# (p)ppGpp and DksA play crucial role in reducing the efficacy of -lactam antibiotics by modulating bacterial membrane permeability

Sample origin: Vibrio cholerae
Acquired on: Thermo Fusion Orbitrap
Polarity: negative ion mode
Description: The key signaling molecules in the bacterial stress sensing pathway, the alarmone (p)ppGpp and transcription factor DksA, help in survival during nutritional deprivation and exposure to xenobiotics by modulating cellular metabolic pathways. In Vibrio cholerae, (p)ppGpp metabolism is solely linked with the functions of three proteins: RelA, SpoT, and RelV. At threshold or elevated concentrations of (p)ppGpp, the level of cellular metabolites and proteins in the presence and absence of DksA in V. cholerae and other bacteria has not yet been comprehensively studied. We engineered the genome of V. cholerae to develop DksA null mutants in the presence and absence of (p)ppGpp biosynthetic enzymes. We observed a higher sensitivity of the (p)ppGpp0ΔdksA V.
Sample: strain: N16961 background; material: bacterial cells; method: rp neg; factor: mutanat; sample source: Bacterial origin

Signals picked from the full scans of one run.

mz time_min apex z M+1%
647.0508 9.68 2.4e4 - -
491.0135 9.68 2.1e4 - -
643.0203 9.68 2.0e4 - -
442.9952 9.68 1.9e4 - -
493.0292 9.68 1.7e4 - -
631.0026 9.68 1.6e4 - -
483.0256 9.68 1.6e4 - -
418.9762 9.68 1.5e4 - -
579.0635 9.68 1.4e4 - -
536.9807 9.68 1.4e4 - -
493.0101 9.71 3.7e4 - -
687.0076 9.71 3.5e4 - -
469.0093 9.71 3.4e4 - -
514.9950 9.71 3.3e4 - -
482.9886 9.71 3.1e4 - -
341.1794 9.71 2.8e4 - -
595.0386 9.71 2.7e4 - -
521.0049 9.71 2.7e4 - -
568.9869 9.71 2.4e4 - -
446.9879 9.71 2.4e4 - -
553.0113 9.71 2.3e4 - -
507.0259 9.71 2.1e4 - -
559.0205 9.71 2.1e4 - -
613.0122 9.71 2.1e4 - -
643.0394 9.71 2.0e4 - -
523.0195 9.71 1.9e4 - -
653.0051 9.71 1.9e4 - -
567.0267 9.71 1.9e4 - -
517.0299 9.71 1.9e4 - -
515.0310 9.71 1.8e4 - -
620.9987 9.71 1.8e4 - -
471.0250 9.71 1.8e4 - -
641.0239 9.71 1.8e4 - -
661.0662 9.71 1.7e4 - -
593.0426 9.71 1.7e4 - -
644.9990 9.71 1.6e4 - -
627.0277 9.71 1.5e4 - -
639.0453 9.71 1.5e4 - -
460.9861 9.71 1.4e4 - -
729.0547 9.71 1.4e4 - -
579.0075 9.74 3.7e4 - -
449.0048 9.74 3.3e4 - -
665.0415 9.74 3.3e4 - -
663.0263 9.74 3.0e4 - -
509.0043 9.74 2.7e4 - -
629.0241 9.74 2.6e4 - -
506.9890 9.74 2.5e4 - -
495.0076 9.74 2.5e4 - -
585.0176 9.74 2.5e4 - -
558.9828 9.74 2.4e4 - -
489.0161 9.74 2.4e4 - -
535.0205 9.74 2.3e4 - -
571.0019 9.74 2.2e4 - -
589.0295 9.74 2.2e4 - -
599.0335 9.74 2.0e4 - -
488.9796 9.74 1.9e4 - -
659.0512 9.74 1.7e4 - -
462.9824 9.74 1.6e4 - -
623.0329 9.74 1.5e4 - -
673.0303 9.74 1.3e4 - -
631.0200 9.77 3.7e4 - -
613.0293 9.77 3.0e4 - -
501.0161 9.77 2.6e4 - -
430.9953 9.77 2.6e4 - -
577.0114 9.77 2.5e4 - -
679.0210 9.77 2.5e4 - -
495.0271 9.77 1.8e4 - -
398.9872 9.77 1.7e4 - -
553.0286 9.77 1.6e4 - -
459.3271 9.77 1.6e4 - -
683.0325 9.80 3.8e4 - -
561.0170 9.80 3.4e4 - -
547.0014 9.80 3.4e4 - -
701.0233 9.80 3.4e4 - -
487.0002 9.80 3.2e4 - -
697.0478 9.80 2.6e4 - -
593.0233 9.80 2.3e4 - -
603.0084 9.80 2.3e4 - -
539.0137 9.80 2.3e4 - -
733.0295 9.80 2.2e4 - -
575.0326 9.80 1.7e4 - -
556.9865 9.80 1.5e4 - -
727.0389 9.80 1.5e4 - -
555.0265 9.80 1.5e4 - -
709.0120 9.80 1.4e4 - -
623.0138 9.80 1.4e4 - -
715.0020 9.80 1.4e4 - -
466.9938 9.83 3.6e4 - -
511.0007 9.83 3.2e4 - -
551.0130 9.83 3.2e4 - -
475.0003 9.83 3.2e4 - -
525.0165 9.83 2.7e4 - -
520.9857 9.83 2.6e4 - -
715.0388 9.83 2.5e4 - -
538.9956 9.83 2.4e4 - -
422.9876 9.83 2.4e4 - -
635.0146 9.83 2.4e4 - -
557.0044 9.83 2.3e4 - -
500.9794 9.83 2.3e4 - -
494.9886 9.83 2.3e4 - -
499.0023 9.83 2.3e4 - -
607.0204 9.83 2.3e4 - -
627.0082 9.83 2.2e4 - -
541.0106 9.83 2.2e4 - -
667.0015 9.83 2.2e4 - -
719.0139 9.83 2.2e4 - -
597.0543 9.83 2.2e4 - -
609.0175 9.83 2.1e4 - -
591.0267 9.83 2.1e4 - -
711.0273 9.83 2.1e4 - -
530.9894 9.83 2.0e4 - -
621.0356 9.83 1.9e4 - -
713.0233 9.83 1.9e4 - -
608.9988 9.83 1.8e4 - -
625.0295 9.83 1.6e4 - -
641.0047 9.83 1.5e4 - -
603.0446 9.83 1.5e4 - -
731.0136 9.83 1.5e4 - -
635.0516 9.83 1.4e4 - -
607.0392 9.83 1.3e4 - -
552.9918 9.86 3.5e4 - -
378.9811 9.86 3.3e4 - -
649.0106 9.86 3.2e4 - -
410.9875 9.86 2.9e4 - -
545.0047 9.86 2.9e4 - -
681.0169 9.86 2.8e4 - -
611.0140 9.86 2.7e4 - -
600.9928 9.86 2.7e4 - -
519.0070 9.86 2.6e4 - -
562.9955 9.86 2.5e4 - -
617.0238 9.86 2.4e4 - -
513.0176 9.86 2.4e4 - -
665.0052 9.86 2.4e4 - -
602.9890 9.86 2.3e4 - -
679.0570 9.86 2.2e4 - -
575.0144 9.86 2.1e4 - -
543.0264 9.86 2.1e4 - -
625.0110 9.86 2.0e4 - -
516.9930 9.86 1.9e4 - -
614.9894 9.86 1.9e4 - -
565.0280 9.86 1.8e4 - -
573.0175 9.86 1.8e4 - -
677.0054 9.86 1.8e4 - -
539.0324 9.86 1.8e4 - -
588.9923 9.86 1.7e4 - -
612.9930 9.86 1.7e4 - -
672.9922 9.86 1.7e4 - -
570.9828 9.86 1.7e4 - -
474.9822 9.86 1.7e4 - -
580.9868 9.86 1.6e4 - -
704.9983 9.86 1.5e4 - -
650.9902 9.86 1.5e4 - -
643.0017 9.86 1.4e4 - -
657.0358 9.86 1.3e4 - -
526.9766 9.86 1.3e4 - -
609.0542 9.86 1.2e4 - -
249.1531 9.89 3.4e4 - -
531.0082 9.89 3.2e4 - -
596.9982 9.89 3.1e4 - -
569.0035 9.89 3.0e4 - -
507.0068 9.89 2.9e4 - -
434.9873 9.89 2.8e4 - -
526.9951 9.89 2.7e4 - -
358.9749 9.89 2.7e4 - -
512.9983 9.89 2.7e4 - -
524.9977 9.89 2.6e4 - -
634.9950 9.89 2.6e4 - -
533.0221 9.89 2.5e4 - -
559.0017 9.89 2.5e4 - -
583.0190 9.89 2.4e4 - -
629.0047 9.89 2.4e4 - -
532.9860 9.89 2.3e4 - -
677.0421 9.89 2.2e4 - -
545.0239 9.89 2.2e4 - -
484.9844 9.89 2.1e4 - -
627.0450 9.89 2.0e4 - -
593.0054 9.89 1.9e4 - -
729.0180 9.89 1.9e4 - -
751.0198 9.89 1.8e4 - -
639.0263 9.89 1.8e4 - -
448.9847 9.89 1.8e4 - -
679.0013 9.89 1.5e4 - -
693.0171 9.89 1.5e4 - -
639.0072 9.89 1.5e4 - -
646.9954 9.89 1.5e4 - -
496.9850 9.89 1.4e4 - -
633.0167 9.89 1.3e4 - -
618.9842 9.89 1.3e4 - -
564.9919 9.92 3.0e4 - -
472.9844 9.92 2.7e4 - -
563.0145 9.92 2.5e4 - -
560.9979 9.92 2.5e4 - -
571.0193 9.92 2.4e4 - -
695.0325 9.92 2.3e4 - -
536.9982 9.92 2.2e4 - -
557.0236 9.92 2.1e4 - -
574.9954 9.92 1.9e4 - -
544.9857 9.92 1.9e4 - -
576.9922 9.92 1.8e4 - -
699.0074 9.92 1.8e4 - -
603.0257 9.92 1.4e4 - -
240.9906 9.92 1.2e4 - -
671.0330 9.92 1.2e4 - -
504.9912 9.95 2.9e4 - -
543.0075 9.95 2.8e4 - -
548.9987 9.95 2.6e4 - -
528.9918 9.95 2.6e4 - -
591.0085 9.95 1.9e4 - -
582.9831 9.95 1.7e4 - -
542.9890 9.95 1.6e4 - -
547.0376 9.95 1.4e4 - -
601.0100 9.98 2.2e4 - -
586.9943 9.98 2.0e4 - -
452.9779 9.98 1.7e4 - -
492.9916 10.01 2.5e4 - -
615.0258 10.01 1.3e4 - -
332.9980 10.01 1.2e4 - -
498.9824 10.01 1.0e4 - -
702.5083 10.04 3.1e4 1 39
589.0103 10.04 2.5e4 - -
772.4671 10.04 2.4e4 - -
581.0054 10.04 2.1e4 - -
621.0162 10.04 2.1e4 - -
918.4710 10.04 2.0e4 1 50
657.0175 10.04 1.9e4 - -
607.0010 10.04 1.9e4 - -
661.0108 10.04 1.8e4 - -
824.4679 10.04 1.6e4 - -
673.0106 10.04 1.3e4 - -
578.9884 10.04 1.2e4 - -
546.9824 10.04 1.2e4 - -
314.9878 10.04 1.2e4 - -
534.9820 10.04 1.2e4 - -
691.0015 10.04 9.9e3 - -
691.4559 10.07 3.5e4 - -
851.4868 10.07 2.6e4 - -
777.5042 10.07 2.1e4 1 46
566.9887 10.07 1.9e4 - -
598.9948 10.07 1.7e4 - -
522.9818 10.07 1.4e4 - -
675.0075 10.07 1.3e4 - -
769.0105 10.07 1.2e4 - -
447.1438 10.07 1.0e4 - -
719.5430 10.10 1.8e4 - -
228.9906 10.10 1.4e4 - -
554.9885 10.10 1.4e4 - -
253.1447 10.10 1.1e4 - -
146.9232 10.13 1.6e4 - -
307.1376 10.13 1.4e4 - -
139.0763 10.13 1.2e4 - -
232.9319 10.13 9.9e3 - -
799.4864 10.16 1.9e4 - -
619.0007 10.16 1.7e4 - -
656.9976 10.16 1.2e4 - -
141.0556 10.16 1.2e4 - -
247.0008 10.16 1.2e4 - -
502.9750 10.16 1.1e4 - -
779.5209 10.16 9.7e3 - -
453.2262 10.16 9.0e3 - -
315.0075 10.16 8.3e3 - -
775.5507 10.19 3.4e4 - -
676.4927 10.19 3.3e4 1 45
852.4996 10.19 2.8e4 1 47
759.5188 10.19 2.1e4 - -
722.5066 10.19 2.0e4 - -
855.4624 10.19 1.7e4 - -
423.2349 10.19 1.7e4 - -
91.0141 10.19 1.5e4 - -
692.4596 10.19 1.5e4 - -
815.5072 10.19 1.4e4 - -
164.9272 10.19 1.2e4 - -
730.5398 10.19 1.2e4 - -
679.0204 10.19 1.2e4 - -
114.9897 10.19 1.1e4 - -
763.0197 10.19 1.0e4 - -
745.0296 10.19 9.8e3 - -
813.4903 10.22 2.6e4 1 51
187.9418 10.22 2.0e4 - -
251.0926 10.22 1.3e4 - -
774.4831 10.22 1.1e4 - -
191.9462 10.22 1.1e4 - -
680.9982 10.22 1.1e4 - -
980.6640 10.31 2.4e4 1 59
395.1059 10.31 2.0e4 - -
287.2230 10.34 2.2e4 - -
269.2122 10.36 3.1e4 - -
70.1168 10.36 1.3e4 - -
271.2277 10.36 9.8e3 - -
492.2345 10.39 3.8e4 - -
299.2591 10.39 2.9e4 - -
142.9924 10.39 5.5e3 - -
382.1307 10.42 3.3e4 - -
355.1117 10.42 2.4e4 - -
501.1152 10.42 1.5e4 - -
427.1109 10.42 9.9e3 - -
986.6525 10.42 9.5e3 - -
207.1027 10.42 6.8e3 - -
420.9918 10.42 6.7e3 - -
337.2057 10.42 6.6e3 - -
297.2075 10.45 1.3e4 - -
786.5179 10.45 1.0e4 - -
327.1637 10.45 6.8e3 - -
437.2676 10.48 2.0e4 - -
321.1531 10.48 1.3e4 - -
760.5218 10.48 9.3e3 - -
182.9886 10.48 8.4e3 - -
145.0869 10.48 7.3e3 - -
773.4702 10.48 7.2e3 - -
699.0077 10.48 6.5e3 - -
144.0665 10.48 6.3e3 - -
329.0037 10.48 5.4e3 - -
267.1968 10.51 3.6e4 - -
377.2730 10.51 1.9e4 - -
509.2886 10.51 1.6e4 - -
825.4708 10.51 1.2e4 - -
137.0242 10.51 1.0e4 - -
302.9873 10.51 7.4e3 - -
90.0276 10.51 7.2e3 - -
647.0144 10.51 7.0e3 - -
449.0233 10.51 5.8e3 - -
137.0354 10.51 5.7e3 - -
317.0230 10.51 5.4e3 - -
313.2385 10.54 3.0e4 - -
619.4347 10.54 2.6e4 1 38
901.5340 10.54 2.3e4 - -
776.5537 10.54 1.6e4 - -
535.2405 10.54 1.6e4 - -
91.0142 10.54 1.1e4 - -
401.0056 10.54 9.1e3 - -
379.0006 10.54 8.7e3 - -
779.5199 10.54 8.5e3 - -
447.0075 10.54 7.8e3 - -
91.0121 10.54 7.6e3 - -
205.0094 10.54 7.4e3 - -
812.5428 10.54 7.4e3 - -
465.0177 10.54 7.1e3 - -
633.0357 10.54 6.1e3 - -
290.9876 10.54 6.1e3 - -
389.0051 10.54 5.7e3 - -
871.4747 10.54 5.7e3 - -
411.0073 10.54 5.5e3 - -
563.0140 10.54 5.5e3 - -
633.4502 10.57 2.9e4 1 44
660.4702 10.57 2.1e4 - -
295.2281 10.57 1.4e4 - -
746.5606 10.57 9.6e3 - -
799.4535 10.57 9.5e3 - -
227.0113 10.57 8.3e3 - -
371.2440 10.57 7.8e3 - -
743.4877 10.57 7.6e3 - -
337.0092 10.57 7.3e3 - -
238.9950 10.57 6.9e3 - -
246.9811 10.57 6.8e3 - -
531.0260 10.57 5.8e3 - -
274.9961 10.57 5.8e3 - -
647.4568 10.57 5.6e3 - -
824.4679 10.60 2.2e4 - -
218.9887 10.60 1.2e4 - -
90.9938 10.60 1.1e4 - -
501.0356 10.60 7.3e3 - -
451.0019 10.60 7.1e3 - -
597.0178 10.60 7.0e3 - -
287.0126 10.60 6.3e3 - -
397.0106 10.60 6.3e3 - -
416.9992 10.60 6.0e3 - -
513.0178 10.60 5.8e3 - -
563.0326 10.60 5.6e3 - -
733.5032 10.63 1.4e4 - -
325.0092 10.63 8.2e3 - -
285.0169 10.63 7.0e3 - -
103.0035 10.63 6.9e3 - -
388.9853 10.63 6.8e3 - -
367.0034 10.63 6.2e3 - -
470.1977 10.66 1.4e4 - -
383.1894 10.66 1.0e4 - -
131.0348 10.66 9.1e3 - -
133.0141 10.66 6.0e3 - -
141.0167 10.66 5.8e3 - -
248.9219 10.66 5.4e3 - -
762.4391 10.69 3.8e4 1 47
283.2643 10.69 1.1e4 - -
311.1020 10.72 3.3e4 - -
309.7128 10.72 2.8e4 - -
312.6350 10.72 2.7e4 - -
396.1464 10.72 2.1e4 - -
314.1763 10.72 1.9e4 - -
311.1104 10.72 1.1e4 - -
312.6295 10.72 9.9e3 - -
309.7184 10.72 9.6e3 - -
477.3432 10.75 3.4e4 - -
183.0115 10.75 2.2e4 - -
369.1272 10.75 2.1e4 - -
645.3266 10.75 1.7e4 - -
77.9175 10.75 1.4e4 - -
441.1269 10.75 1.1e4 - -
515.1309 10.75 9.8e3 - -
623.3445 10.75 8.5e3 - -
431.5581 10.75 7.8e3 - -
371.1244 10.75 6.7e3 - -
494.3337 10.75 6.0e3 - -
